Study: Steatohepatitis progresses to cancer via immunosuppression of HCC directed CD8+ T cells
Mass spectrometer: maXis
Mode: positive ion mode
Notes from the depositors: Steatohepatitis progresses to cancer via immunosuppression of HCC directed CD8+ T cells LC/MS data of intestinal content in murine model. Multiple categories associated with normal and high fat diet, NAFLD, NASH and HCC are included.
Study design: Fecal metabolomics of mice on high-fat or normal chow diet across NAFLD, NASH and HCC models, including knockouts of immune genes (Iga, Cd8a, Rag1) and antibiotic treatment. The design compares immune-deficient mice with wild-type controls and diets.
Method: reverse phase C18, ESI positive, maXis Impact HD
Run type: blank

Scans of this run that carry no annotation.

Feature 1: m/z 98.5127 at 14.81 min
77.0246/3 78.0013/12 86.0066/6 87.0053/100 88.0042/8 90.9492/4 95.0133/4 96.0097/77 97.0098/10

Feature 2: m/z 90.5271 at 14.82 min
77.9999/11 82.9973/3 87.0052/100 88.0059/3

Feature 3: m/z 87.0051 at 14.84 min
75.0127/41 84.0162/100 84.0844/34 87.0055/35

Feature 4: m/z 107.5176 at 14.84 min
77.0034/7 82.9813/11 82.9950/8 84.0163/47 85.0097/8 86.0076/52 93.0217/100 95.0125/27 96.0085/9 98.9209/8

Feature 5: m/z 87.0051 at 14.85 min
77.0034/55 81.9993/54 82.9826/77 84.0176/95 85.0116/20 87.0052/100

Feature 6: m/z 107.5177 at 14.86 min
75.0116/8 77.0004/8 84.0163/18 86.0079/100 87.0043/24 88.9553/17 90.9445/4 93.0207/97 95.0116/36 96.0306/12 98.9530/7 99.0410/6 99.9499/4 99.9585/6 105.0281/10

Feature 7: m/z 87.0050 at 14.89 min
77.0035/38 84.0147/100 87.0061/21

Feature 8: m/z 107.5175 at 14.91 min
77.0019/13 81.9967/9 86.0087/97 87.0059/53 88.9550/14 93.0209/69 94.0130/11 95.0124/100 96.0102/41 97.1105/11 98.0137/14 99.9493/9 102.0032/11 104.9348/9 105.0315/11 105.1112/11

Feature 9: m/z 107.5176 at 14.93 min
75.0115/38 76.9973/9 78.9970/10 82.0489/11 84.0156/31 86.0073/100 87.0044/16 88.9517/15 93.0062/16 93.0210/68 95.0103/60 95.0312/25 95.0696/19 96.0037/16 96.9829/23 98.0135/24 100.9927/15 104.0187/16 105.0301/18

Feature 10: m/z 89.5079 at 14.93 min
77.9994/11 82.9986/2 86.0068/9 87.0051/100

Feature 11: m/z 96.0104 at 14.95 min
78.0006/8 86.0072/15 87.0053/100 90.9484/9 96.0099/29

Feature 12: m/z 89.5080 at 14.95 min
78.0002/10 86.0077/7 87.0053/100

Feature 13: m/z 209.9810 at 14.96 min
84.9617/100 95.0846/18 109.9351/17 113.9661/22 125.9873/46 143.9972/25 145.9680/17 147.9648/14 148.9712/13 157.9538/12 162.0080/25 164.9866/13 166.9851/25 168.9274/18 170.9838/13 184.9553/12 185.9555/12 188.0073/14 189.9789/39 191.9722/12 205.9811/13 207.9909/16

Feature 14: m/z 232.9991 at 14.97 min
90.9502/31 98.9776/10 100.9459/11 111.0125/11 131.9763/16 145.9664/12 150.9656/21 151.9789/20 155.9548/11 163.9763/10 164.9823/18 172.9845/11 181.8772/10 188.9971/18 189.8780/19 189.9700/11 191.0281/14 191.9731/15 192.9791/100 196.9336/11 212.9122/12 221.9604/11

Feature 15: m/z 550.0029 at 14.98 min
74.9333/7 115.9577/11 133.9673/23 182.9704/6 226.8920/7 247.9323/30 248.9142/12 287.8940/7 299.9244/6 320.9091/6 321.9245/8 471.4882/9 496.9795/9 505.7767/10 526.4941/9 526.9268/7 526.9927/100 527.4924/42 527.9919/27 536.9948/14 538.5103/14 539.0083/7

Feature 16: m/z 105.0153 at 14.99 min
79.0258/30 84.9383/26 84.9592/24 88.9321/19 89.9637/41 90.0234/30 92.0445/41 94.0123/100 95.0090/40 96.0113/31 96.0253/31 98.0078/25 99.9484/32 99.9686/20

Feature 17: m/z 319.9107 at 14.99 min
84.9729/12 113.8678/9 177.8626/18 180.8908/25 190.8789/9 203.8501/12 208.8829/11 214.8905/13 223.9082/9 226.8911/10 231.8796/24 249.8935/25 254.8484/10 267.8944/100 272.8495/10 277.8794/14 290.9137/21 291.9112/11 294.9238/9 295.8856/36 296.9025/20 297.8877/13

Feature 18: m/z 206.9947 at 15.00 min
84.9616/100 90.9455/26 106.9641/14 115.9621/18 122.9666/14 125.9855/75 131.9726/25 133.9645/17 140.9662/17 145.9650/17 146.9630/14 155.9812/16 158.9764/22 162.0091/40 162.9750/18 164.9841/94 166.9857/18 174.9788/21 176.9823/30 181.9832/17 187.9355/17 206.9910/28

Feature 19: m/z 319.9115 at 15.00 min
128.8714/15 162.8790/19 163.8859/23 177.8638/28 180.8895/33 198.8957/21 201.8769/14 233.0493/14 248.9157/13 249.8833/17 253.8797/18 260.8733/15 267.8939/100 271.9129/17 272.8505/13 278.8945/19 283.9349/18 290.9133/24 295.8875/65 296.8911/29 297.8945/30 299.8942/15

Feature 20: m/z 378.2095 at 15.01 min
87.9781/6 116.9622/6 138.9838/6 147.9793/5 149.0306/5 154.9762/5 169.0051/6 191.0101/5 200.8660/5 204.8878/10 307.8690/5 311.8357/5 335.1711/37 336.1794/15 337.1880/10 338.1833/6 353.1727/13 355.1921/100 355.3521/5 357.1992/6 358.3781/6 359.8163/6
